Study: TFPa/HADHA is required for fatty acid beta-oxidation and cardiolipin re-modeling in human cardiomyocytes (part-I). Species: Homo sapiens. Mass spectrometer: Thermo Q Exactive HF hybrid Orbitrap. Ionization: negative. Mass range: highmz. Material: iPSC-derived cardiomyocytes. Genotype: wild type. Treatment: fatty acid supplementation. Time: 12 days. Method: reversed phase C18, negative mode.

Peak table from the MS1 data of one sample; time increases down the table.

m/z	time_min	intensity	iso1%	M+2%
1579.1494	5.30	2.6e4	-	-
1351.0844	5.30	2.6e4	-	-
1552.0947	5.30	2.6e4	-	-
1344.9084	5.30	2.4e4	-	-
1286.0409	5.30	1.9e4	122	-
1488.1022	5.30	1.8e4	-	-
1388.9576	5.31	1.9e4	-	-
1350.0823	5.31	5.6e4	-	-
1481.8682	5.31	3.7e4	96	-
1545.0924	5.31	3.7e4	-	-
1287.8312	5.31	2.1e4	114	-
1584.1375	5.32	1.0e5	98	-
1887.9063	5.32	5.3e4	-	-
1482.3119	5.32	5.1e4	92	43
1888.4119	5.32	4.7e4	-	-
1551.0805	5.32	4.5e4	-	-
1483.2675	5.32	3.6e4	-	-
1319.8840	5.32	3.4e4	93	-
1611.1467	5.32	3.3e4	-	-
1527.3703	5.32	3.1e4	-	-
1379.9910	5.32	3.0e4	-	-
1300.0543	5.32	2.8e4	89	-
1387.9606	5.32	2.8e4	-	-
1364.9378	5.32	1.9e4	-	-
1640.0817	5.32	1.9e4	93	-
1886.4030	5.33	2.0e4	-	-
1452.0828	5.33	3.5e4	-	-
1684.1308	5.33	1.8e4	129	61
1520.1386	5.33	1.7e4	-	-
1518.1196	5.33	4.3e4	-	-
1888.9095	5.33	2.6e4	-	-
1860.8899	5.33	1.9e4	155	-
1279.9961	5.33	1.9e4	-	-
1568.0974	5.33	1.9e4	-	-
1407.0530	5.33	1.9e4	-	-
1594.1226	5.34	1.1e5	88	57
1562.1694	5.34	9.1e4	69	-
1422.0310	5.34	7.8e4	-	-
1504.0854	5.34	6.8e4	46	-
1886.9058	5.34	4.1e4	133	-
